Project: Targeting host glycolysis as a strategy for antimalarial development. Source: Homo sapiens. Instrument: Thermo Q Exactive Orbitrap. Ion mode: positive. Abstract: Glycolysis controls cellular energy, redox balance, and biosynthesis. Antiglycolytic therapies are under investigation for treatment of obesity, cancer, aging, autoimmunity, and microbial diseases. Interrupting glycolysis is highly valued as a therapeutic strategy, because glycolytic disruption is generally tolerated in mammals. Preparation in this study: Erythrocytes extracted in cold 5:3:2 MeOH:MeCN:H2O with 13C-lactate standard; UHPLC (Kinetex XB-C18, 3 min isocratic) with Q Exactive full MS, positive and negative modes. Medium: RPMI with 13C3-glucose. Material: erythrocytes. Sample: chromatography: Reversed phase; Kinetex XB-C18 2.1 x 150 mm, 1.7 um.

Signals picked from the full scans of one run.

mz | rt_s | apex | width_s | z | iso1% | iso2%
560.868 | 63 | 1.7e5 | 3 | - | - | -
103.000 | 63 | 1.5e5 | 8 | - | - | -
185.115 | 63 | 1.5e5 | 8 | - | - | -
113.116 | 63 | 1.4e5 | 7 | - | - | -
350.886 | 63 | 1.3e5 | 4 | - | - | -
245.234 | 63 | 1.0e5 | 5 | - | - | -
199.131 | 63 | 8.5e4 | 5 | - | - | -
660.804 | 64 | 3.3e5 | 4 | - | - | -
676.778 | 64 | 2.9e5 | 5 | - | - | -
492.881 | 64 | 2.8e5 | 4 | - | - | -
576.842 | 64 | 2.7e5 | 5 | - | - | -
692.752 | 64 | 2.6e5 | 4 | - | - | -
744.765 | 64 | 2.4e5 | 4 | - | - | -
153.100 | 64 | 2.3e5 | 8 | - | - | -
340.932 | 64 | 2.3e5 | 4 | - | - | -
474.813 | 64 | 2.1e5 | 4 | - | - | -
644.829 | 64 | 2.0e5 | 4 | - | - | -
728.791 | 64 | 1.9e5 | 5 | - | - | -
191.077 | 64 | 1.8e5 | 6 | - | - | -
390.851 | 64 | 1.7e5 | 5 | - | - | -
169.095 | 64 | 1.7e5 | 5 | - | - | -
812.752 | 64 | 1.7e5 | 3 | - | - | -
678.775 | 64 | 1.6e5 | 3 | - | - | -
526.826 | 64 | 1.6e5 | 3 | - | - | -
173.078 | 64 | 1.5e5 | 14 | - | - | -
610.788 | 64 | 1.5e5 | 3 | - | - | -
796.778 | 64 | 1.4e5 | 3 | - | - | -
712.817 | 64 | 1.4e5 | 3 | - | - | -
185.042 | 64 | 1.4e5 | 5 | - | - | -
510.852 | 64 | 1.3e5 | 3 | - | - | -
358.903 | 64 | 1.2e5 | 3 | - | - | -
662.800 | 64 | 1.1e5 | 3 | - | - | -
426.890 | 64 | 9.7e4 | 3 | - | - | -
274.942 | 64 | 9.5e4 | 3 | - | - | -
540.803 | 65 | 3.7e5 | 4 | - | - | -
608.790 | 65 | 3.2e5 | 5 | - | - | -
336.843 | 65 | 2.5e5 | 6 | - | - | -
404.828 | 65 | 2.0e5 | 5 | - | - | -
760.739 | 65 | 2.0e5 | 4 | - | - | -
624.765 | 65 | 1.9e5 | 4 | - | - | -
828.726 | 65 | 1.6e5 | 3 | - | - | -
488.790 | 65 | 1.5e5 | 3 | - | - | -
542.801 | 65 | 1.4e5 | 4 | - | - | -
594.814 | 65 | 1.4e5 | 3 | - | - | -
556.778 | 65 | 1.4e5 | 3 | - | - | -
844.700 | 65 | 1.4e5 | 3 | - | - | -
776.713 | 65 | 1.4e5 | 3 | - | - | -
694.749 | 65 | 1.2e5 | 3 | - | - | -
746.762 | 65 | 1.2e5 | 3 | - | - | -
626.762 | 65 | 1.1e5 | 3 | - | - | -
830.722 | 65 | 9.1e4 | 3 | - | - | -
135.003 | 65 | 7.6e4 | 3 | - | - | -
237.146 | 65 | 2.2e5 | 11 | - | - | -
189.052 | 65 | 1.8e5 | 8 | - | - | -
255.063 | 65 | 1.6e5 | 9 | - | - | -
582.862 | 65 | 1.6e5 | 5 | - | - | -
708.726 | 65 | 1.2e5 | 3 | - | - | -
183.074 | 65 | 8.8e4 | 4 | - | - | -
229.120 | 66 | 1.8e5 | 7 | - | - | -
329.010 | 66 | 1.7e5 | 5 | - | - | -
362.926 | 66 | 1.6e5 | 5 | - | - | -
79.991 | 66 | 1.3e5 | 5 | - | - | -
483.076 | 66 | 9.8e4 | 5 | - | - | -
229.084 | 66 | 8.5e4 | 5 | - | - | -
177.061 | 67 | 3.3e5 | 7 | - | - | -
187.073 | 67 | 1.6e5 | 7 | - | - | -
138.032 | 67 | 1.6e5 | 8 | - | - | -
150.977 | 67 | 1.3e5 | 6 | - | - | -
126.921 | 67 | 3.6e5 | 5 | - | - | -
514.875 | 67 | 3.5e5 | 5 | - | - | -
223.025 | 67 | 3.4e5 | 5 | - | - | -
108.949 | 67 | 3.3e5 | 5 | - | - | -
832.652 | 67 | 3.1e5 | 3 | - | - | -
460.768 | 67 | 3.1e5 | 3 | - | - | -
666.824 | 67 | 3.1e5 | 5 | - | - | -
227.116 | 67 | 3.0e5 | 3 | - | - | -
344.984 | 67 | 3.0e5 | 5 | - | - | -
514.780 | 67 | 3.0e5 | 3 | - | - | -
166.951 | 67 | 2.6e5 | 5 | - | - | -
171.053 | 67 | 2.5e5 | 6 | - | - | -
284.137 | 67 | 2.4e5 | 3 | - | - | -
249.052 | 67 | 2.4e5 | 8 | - | - | -
818.772 | 67 | 2.3e5 | 5 | - | - | -
544.729 | 67 | 2.3e5 | 3 | - | - | -
430.817 | 67 | 2.3e5 | 3 | - | - | -
694.680 | 67 | 2.3e5 | 3 | - | - | -
360.957 | 67 | 2.2e5 | 4 | - | - | -
764.665 | 67 | 2.2e5 | 3 | - | - | -
582.767 | 67 | 2.2e5 | 3 | - | - | -
176.936 | 67 | 2.0e5 | 5 | - | - | -
530.754 | 67 | 2.0e5 | 3 | - | - | -
498.805 | 67 | 1.9e5 | 3 | - | - | -
650.755 | 67 | 1.9e5 | 3 | - | - | -
684.796 | 67 | 1.8e5 | 4 | - | - | -
210.882 | 67 | 1.8e5 | 4 | - | - | -
773.699 | 67 | 1.7e5 | 3 | - | - | -
376.806 | 67 | 1.7e5 | 3 | - | - | -
666.729 | 67 | 1.7e5 | 3 | - | - | -
765.711 | 67 | 1.6e5 | 3 | - | - | -
734.716 | 67 | 1.6e5 | 3 | - | - | -
772.700 | 67 | 1.6e5 | 3 | - | - | -
806.693 | 67 | 1.5e5 | 3 | - | - | -
790.718 | 67 | 1.5e5 | 3 | - | - | -
748.738 | 67 | 1.5e5 | 3 | - | - | -
722.732 | 67 | 1.4e5 | 3 | - | - | -
818.679 | 67 | 1.4e5 | 3 | - | - | -
791.719 | 67 | 1.4e5 | 3 | - | - | -
167.079 | 67 | 1.4e5 | 5 | - | - | -
824.712 | 67 | 1.3e5 | 3 | - | - | -
374.973 | 67 | 1.3e5 | 3 | - | - | -
840.687 | 67 | 1.3e5 | 3 | - | - | -
802.704 | 67 | 1.2e5 | 3 | - | - | -
752.785 | 67 | 1.2e5 | 3 | - | - | -
362.830 | 67 | 1.1e5 | 3 | - | - | -
371.031 | 67 | 1.1e5 | 3 | - | - | -
757.725 | 67 | 1.1e5 | 3 | - | - | -
70.086 | 67 | 1.1e5 | 3 | - | - | -
833.698 | 67 | 1.0e5 | 3 | - | - | -
276.996 | 67 | 1.0e5 | 3 | - | - | -
183.053 | 67 | 9.2e4 | 3 | - | - | -
246.181 | 68 | 3.1e5 | 5 | - | - | -
219.083 | 68 | 2.8e5 | 7 | - | - | -
231.988 | 68 | 2.6e5 | 3 | - | - | -
387.006 | 68 | 2.1e5 | 3 | - | - | -
178.059 | 68 | 1.9e5 | 7 | - | - | -
231.099 | 68 | 1.6e5 | 7 | - | - | -
325.177 | 68 | 1.6e5 | 7 | - | - | -
194.033 | 68 | 1.5e5 | 5 | - | - | -
225.064 | 68 | 9.2e4 | 4 | - | - | -
110.072 | 69 | 3.8e5 | 4 | - | - | -
158.092 | 69 | 3.5e5 | 3 | - | - | -
369.250 | 69 | 3.3e5 | 3 | - | - | -
298.063 | 70 | 2.6e5 | 3 | - | - | -
237.091 | 71 | 3.6e5 | 3 | - | - | -
87.045 | 71 | 2.7e5 | 3 | - | - | -
94.066 | 71 | 2.3e5 | 3 | - | - | -
127.087 | 72 | 2.9e5 | 8 | - | - | -
224.128 | 73 | 2.5e5 | 4 | - | - | -
437.253 | 74 | 1.7e5 | 6 | - | - | -
531.295 | 76 | 2.0e5 | 4 | - | - | -
227.033 | 77 | 2.2e5 | 5 | - | - | -
175.983 | 77 | 1.5e5 | 6 | - | - | -
217.105 | 77 | 3.7e5 | 4 | - | - | -
420.064 | 77 | 2.4e5 | 4 | - | - | -
299.978 | 77 | 2.3e5 | 6 | - | - | -
169.018 | 77 | 1.7e5 | 7 | - | - | -
391.025 | 78 | 2.5e5 | 2 | - | - | -
134.979 | 78 | 2.4e5 | 12 | - | - | -
153.495 | 78 | 2.3e5 | 6 | - | - | -
201.549 | 78 | 2.2e5 | 5 | - | - | -
372.143 | 78 | 1.9e5 | 6 | - | - | -
74.097 | 79 | 3.8e5 | 5 | - | - | -
149.955 | 79 | 1.7e5 | 9 | - | - | -
146.509 | 79 | 2.0e5 | 5 | - | - | -
183.995 | 80 | 2.5e5 | 7 | - | - | -
506.370 | 80 | 2.4e5 | 6 | - | - | -
263.954 | 81 | 3.9e5 | 6 | - | - | -
181.970 | 81 | 3.8e5 | 7 | - | - | -
218.957 | 81 | 3.3e5 | 6 | - | - | -
279.903 | 81 | 1.8e5 | 12 | - | - | -
227.957 | 82 | 2.0e5 | 9 | - | - | -
184.940 | 82 | 2.0e5 | 6 | - | - | -
225.950 | 82 | 3.8e5 | 5 | - | - | -
241.991 | 82 | 2.1e5 | 11 | - | - | -
273.955 | 83 | 2.4e5 | 12 | - | - | -
128.933 | 83 | 1.9e5 | 6 | - | - | -
176.970 | 83 | 1.6e5 | 16 | - | - | -
74.097 | 84 | 3.5e5 | 6 | - | - | -
166.967 | 84 | 2.4e5 | 10 | - | - | -
207.969 | 84 | 2.1e5 | 6 | - | - | -
221.006 | 84 | 1.4e5 | 6 | - | - | -
232.961 | 84 | 3.2e5 | 9 | - | - | -
259.958 | 84 | 1.9e5 | 16 | - | - | -
214.950 | 84 | 1.7e5 | 5 | - | - | -
317.115 | 85 | 3.6e5 | 4 | - | - | -
172.977 | 86 | 3.7e5 | 4 | - | - | -
217.014 | 86 | 3.4e5 | 7 | - | - | -
157.046 | 86 | 2.3e5 | 6 | - | - | -
243.973 | 86 | 1.9e5 | 6 | - | - | -
192.962 | 86 | 1.3e5 | 5 | - | - | -
176.951 | 86 | 1.2e5 | 3 | - | - | -
154.947 | 86 | 3.5e5 | 6 | - | - | -
236.974 | 86 | 1.9e5 | 12 | - | - | -
263.934 | 86 | 1.4e5 | 4 | - | - | -
160.031 | 86 | 1.3e5 | 4 | - | - | -
214.970 | 86 | 1.3e5 | 6 | - | - | -
152.492 | 87 | 3.6e5 | 7 | - | - | -
328.998 | 87 | 2.0e5 | 4 | - | - | -
219.048 | 87 | 1.8e5 | 2 | - | - | -
280.162 | 87 | 1.5e5 | 4 | - | - | -
274.975 | 88 | 3.2e5 | 4 | - | - | -
275.951 | 89 | 1.8e5 | 4 | - | - | -
257.978 | 89 | 1.7e5 | 11 | - | - | -
262.953 | 89 | 1.3e5 | 15 | - | - | -
292.948 | 89 | 1.0e5 | 3 | - | - | -
203.452 | 89 | 1.5e5 | 9 | - | - | -
327.883 | 90 | 3.6e5 | 6 | - | - | -
65.002 | 90 | 2.8e5 | 6 | - | - | -
273.951 | 90 | 1.6e5 | 11 | - | - | -
274.103 | 91 | 3.6e5 | 3 | - | - | -
353.929 | 91 | 1.6e5 | 8 | - | - | -
275.915 | 91 | 1.4e5 | 4 | - | - | -
221.973 | 93 | 3.8e5 | 4 | - | - | -
172.977 | 93 | 3.8e5 | 4 | - | - | -
340.871 | 93 | 3.6e5 | 6 | - | - | -
193.953 | 93 | 3.3e5 | 4 | - | - | -
221.949 | 93 | 1.5e5 | 14 | - | - | -
301.141 | 93 | 1.5e5 | 8 | - | - | -
173.079 | 93 | 1.1e5 | 9 | - | - | -
195.123 | 94 | 3.0e5 | 4 | - | - | -
127.495 | 94 | 2.3e5 | 9 | - | - | -
241.991 | 94 | 1.4e5 | 5 | - | - | -
123.117 | 94 | 1.2e5 | 6 | - | - | -
210.116 | 96 | 2.7e5 | 7 | - | - | -
225.939 | 96 | 1.2e5 | 8 | - | - | -
137.503 | 97 | 2.7e5 | 4 | - | - | -
133.097 | 98 | 2.2e5 | 7 | - | - | -
133.948 | 98 | 1.1e5 | 4 | - | - | -
240.109 | 99 | 1.2e5 | 4 | - | - | -
134.979 | 99 | 9.8e4 | 9 | - | - | -
235.206 | 99 | 7.2e4 | 3 | - | - | -
278.081 | 99 | 2.3e5 | 7 | - | - | -
117.006 | 99 | 1.1e5 | 9 | - | - | -
147.044 | 100 | 2.1e5 | 6 | - | - | -
354.096 | 101 | 3.8e5 | 5 | - | - | -
361.002 | 101 | 3.1e5 | 4 | - | - | -
424.052 | 102 | 3.1e5 | 4 | - | - | -
191.049 | 102 | 3.0e5 | 4 | - | - | -
245.059 | 102 | 2.3e5 | 3 | - | - | -
142.032 | 102 | 2.2e5 | 4 | - | - | -
340.081 | 102 | 2.2e5 | 4 | - | - | -
229.012 | 102 | 9.7e4 | 8 | - | - | -
139.054 | 102 | 6.1e4 | 6 | - | - | -
324.402 | 102 | 3.6e5 | 5 | - | - | -
77.022 | 102 | 3.5e5 | 5 | - | - | -
108.000 | 102 | 3.3e5 | 6 | - | - | -
451.034 | 102 | 3.2e5 | 5 | - | - | -
362.010 | 102 | 2.3e5 | 6 | - | - | -
364.011 | 102 | 2.0e5 | 4 | - | - | -
324.412 | 102 | 1.7e5 | 5 | - | - | -
302.986 | 102 | 9.8e4 | 5 | - | - | -
291.065 | 103 | 3.6e5 | 6 | - | - | -
230.983 | 103 | 3.4e5 | 6 | - | - | -
165.938 | 103 | 3.2e5 | 6 | - | - | -
275.008 | 103 | 2.4e5 | 3 | - | - | -
205.970 | 103 | 2.3e5 | 3 | - | - | -
546.190 | 103 | 2.2e5 | 6 | - | - | -
173.523 | 103 | 2.1e5 | 8 | - | - | -
350.101 | 103 | 1.8e5 | 7 | - | - | -
236.992 | 103 | 9.6e4 | 3 | - | - | -
671.092 | 103 | 9.0e4 | 4 | - | - | -
188.023 | 103 | 7.3e4 | 4 | - | - | -
345.983 | 103 | 7.0e4 | 4 | - | - | -
241.155 | 104 | 3.3e5 | 15 | - | - | -
125.071 | 104 | 2.2e5 | 14 | - | - | -
78.991 | 104 | 2.1e5 | 5 | - | - | -
192.160 | 104 | 9.9e4 | 9 | - | - | -
390.010 | 104 | 8.6e4 | 4 | - | - | -
162.058 | 104 | 6.8e4 | 4 | - | - | -
207.973 | 104 | 8.1e4 | 3 | - | - | -
174.992 | 105 | 2.3e5 | 7 | - | - | -
207.967 | 105 | 1.9e5 | 6 | - | - | -
187.985 | 105 | 1.8e5 | 6 | - | - | -
207.000 | 105 | 1.8e5 | 5 | - | - | -
285.014 | 105 | 1.7e5 | 6 | - | - | -
222.113 | 105 | 9.2e4 | 11 | - | - | -
152.074 | 106 | 2.9e5 | 14 | - | - | -
205.987 | 106 | 1.9e5 | 5 | - | - | -
135.080 | 106 | 1.6e5 | 3 | - | - | -
419.315 | 106 | 9.8e4 | 13 | - | - | -
377.263 | 106 | 5.3e4 | 4 | - | - | -
87.101 | 106 | 3.6e5 | 13 | - | - | -
78.014 | 106 | 2.0e5 | 18 | - | - | -
108.000 | 106 | 1.9e5 | 6 | - | - | -
303.953 | 106 | 1.8e5 | 5 | - | - | -
183.085 | 106 | 1.5e5 | 6 | - | - | -
299.962 | 106 | 9.7e4 | 14 | - | - | -
74.062 | 106 | 7.9e4 | 3 | - | - | -
122.060 | 107 | 2.3e5 | 13 | - | - | -
236.975 | 107 | 2.9e5 | 20 | - | - | -
79.502 | 107 | 2.7e5 | 17 | - | - | -
108.001 | 107 | 1.9e5 | 8 | - | - | -
191.954 | 107 | 1.5e5 | 13 | - | - | -
398.024 | 107 | 8.8e4 | 5 | - | - | -
271.967 | 107 | 6.6e4 | 7 | - | - | -
239.975 | 108 | 1.6e5 | 10 | - | - | -
154.947 | 108 | 1.4e5 | 4 | - | - | -
200.952 | 108 | 8.9e4 | 10 | - | - | -
130.123 | 108 | 6.0e4 | 5 | - | - | -
165.091 | 108 | 6.0e4 | 6 | - | - | -
169.087 | 108 | 5.3e4 | 11 | - | - | -
470.144 | 109 | 1.5e5 | 5 | - | - | -
665.118 | 109 | 8.2e4 | 7 | - | - | -
248.148 | 109 | 7.0e4 | 8 | - | - | -
159.962 | 109 | 6.3e4 | 3 | - | - | -
120.528 | 109 | 1.9e5 | 10 | - | - | -
193.930 | 109 | 1.3e5 | 10 | - | - | -
109.001 | 109 | 1.2e5 | 5 | - | - | -
167.487 | 109 | 7.4e4 | 8 | - | - | -
134.979 | 109 | 7.1e4 | 13 | - | - | -
229.155 | 110 | 1.7e5 | 8 | - | - | -
119.004 | 110 | 1.5e5 | 6 | - | - | -
114.074 | 110 | 8.1e4 | 5 | - | - | -
158.958 | 110 | 8.1e4 | 8 | - | - | -
72.938 | 111 | 7.7e4 | 5 | - | - | -
154.993 | 111 | 5.6e4 | 7 | - | - | -
198.957 | 111 | 2.6e5 | 20 | - | - | -
224.947 | 111 | 7.2e4 | 8 | - | - | -
166.070 | 111 | 5.3e4 | 6 | - | - | -
227.201 | 112 | 5.9e4 | 3 | - | - | -
177.091 | 112 | 5.6e4 | 5 | - | - | -
147.076 | 112 | 5.1e4 | 6 | - | - | -
145.988 | 112 | 2.3e5 | 13 | - | - | -
287.162 | 112 | 7.6e4 | 9 | - | - | -
169.097 | 112 | 7.4e4 | 14 | - | - | -
209.965 | 113 | 2.1e5 | 16 | - | - | -
237.960 | 113 | 2.0e5 | 20 | - | - | -
177.949 | 113 | 1.8e5 | 3 | - | - | -
253.990 | 113 | 1.3e5 | 6 | - | - | -
275.915 | 113 | 1.2e5 | 5 | - | - | -
114.957 | 113 | 7.8e4 | 5 | - | - | -
118.943 | 114 | 2.1e5 | 4 | - | - | -
340.871 | 114 | 1.8e5 | 5 | - | - | -
225.939 | 114 | 1.2e5 | 20 | - | - | -
204.000 | 114 | 3.7e5 | 21 | - | - | -
196.952 | 114 | 1.2e5 | 20 | - | - | -
168.077 | 114 | 1.1e5 | 4 | - | - | -
176.976 | 114 | 9.3e4 | 16 | - | - | -
302.960 | 114 | 5.9e4 | 5 | - | - | -
165.983 | 114 | 5.4e4 | 4 | - | - | -
142.967 | 115 | 1.7e5 | 3 | - | - | -
213.959 | 116 | 2.8e5 | 22 | - | - | -
118.006 | 116 | 2.0e5 | 47 | - | - | -
109.001 | 116 | 1.3e5 | 9 | - | - | -
445.120 | 116 | 1.2e5 | 6 | - | - | -
171.102 | 116 | 6.9e4 | 10 | - | - | -
223.988 | 116 | 5.5e4 | 3 | - | - | -
240.109 | 116 | 9.7e4 | 23 | - | - | -
170.097 | 116 | 5.5e4 | 4 | - | - | -
185.117 | 116 | 4.4e4 | 9 | - | - | -
158.986 | 117 | 4.6e4 | 6 | - | - | -
122.060 | 118 | 1.9e5 | 4 | - | - | -
221.154 | 118 | 1.1e5 | 6 | - | - | -
227.983 | 118 | 4.9e4 | 9 | - | - | -
223.968 | 118 | 1.2e5 | 16 | - | - | -
139.021 | 118 | 1.1e5 | 3 | - | - | -
149.133 | 118 | 1.1e5 | 8 | - | - | -
181.988 | 119 | 8.4e4 | 11 | - | - | -
344.091 | 119 | 1.3e5 | 6 | - | - | -
164.079 | 119 | 1.0e5 | 8 | - | - | -
121.069 | 120 | 5.3e4 | 6 | - | - | -
272.191 | 120 | 4.4e4 | 5 | - | - | -
120.528 | 121 | 1.8e5 | 10 | - | - | -
145.930 | 121 | 1.0e5 | 5 | - | - | -
135.928 | 121 | 8.4e4 | 5 | - | - | -
140.962 | 121 | 1.7e5 | 49 | - | - | -
72.938 | 121 | 1.2e5 | 15 | - | - | -
186.131 | 121 | 1.2e5 | 13 | - | - | -
119.004 | 121 | 1.1e5 | 8 | - | - | -
154.086 | 121 | 9.4e4 | 8 | - | - | -
146.982 | 121 | 9.2e4 | 7 | - | - | -
135.044 | 121 | 9.0e4 | 9 | - | - | -
111.092 | 121 | 8.2e4 | 8 | - | - | -
153.959 | 121 | 7.4e4 | 4 | - | - | -
149.045 | 121 | 5.1e4 | 13 | - | - | -
167.082 | 121 | 4.1e4 | 13 | - | - | -
122.060 | 122 | 2.0e5 | 4 | - | - | -
89.941 | 122 | 1.8e5 | 53 | - | - | -
217.957 | 122 | 1.4e5 | 16 | - | - | -
132.115 | 122 | 8.4e4 | 16 | - | - | -
166.070 | 122 | 8.2e4 | 10 | - | - | -
156.102 | 122 | 7.8e4 | 6 | - | - | -
81.015 | 123 | 3.4e5 | 25 | - | - | -
82.066 | 123 | 1.2e5 | 4 | - | - | -
128.082 | 123 | 9.0e4 | 13 | - | - | -
89.507 | 123 | 3.2e5 | 22 | - | - | -
182.942 | 123 | 9.6e4 | 29 | - | - | -
129.514 | 123 | 8.1e4 | 10 | - | - | -
90.508 | 124 | 3.0e5 | 64 | - | - | -
155.974 | 124 | 1.4e5 | 10 | - | - | -
275.889 | 124 | 1.3e5 | 6 | - | - | -
314.085 | 124 | 1.2e5 | 14 | - | - | -
94.066 | 124 | 8.8e4 | 6 | - | - | -
445.120 | 124 | 8.7e4 | 4 | - | - | -
138.066 | 124 | 7.7e4 | 21 | - | - | -
176.038 | 124 | 3.3e5 | 5 | - | - | -
139.963 | 124 | 1.2e5 | 8 | - | - | -
77.071 | 125 | 1.2e5 | 10 | - | - | -
101.108 | 125 | 8.9e4 | 6 | - | - | -
109.522 | 125 | 8.4e4 | 6 | - | - | -
322.107 | 126 | 2.0e5 | 6 | - | - | -
225.912 | 126 | 8.3e4 | 8 | - | - | -
122.060 | 126 | 2.2e5 | 6 | - | - | -
317.115 | 126 | 2.1e5 | 4 | - | - | -
238.071 | 126 | 9.5e4 | 10 | - | - | -
234.097 | 126 | 8.6e4 | 5 | - | - | -
142.991 | 126 | 8.5e4 | 5 | - | - | -
217.003 | 126 | 8.0e4 | 4 | - | - | -
167.070 | 126 | 7.3e4 | 9 | - | - | -
124.076 | 126 | 6.4e4 | 13 | - | - | -
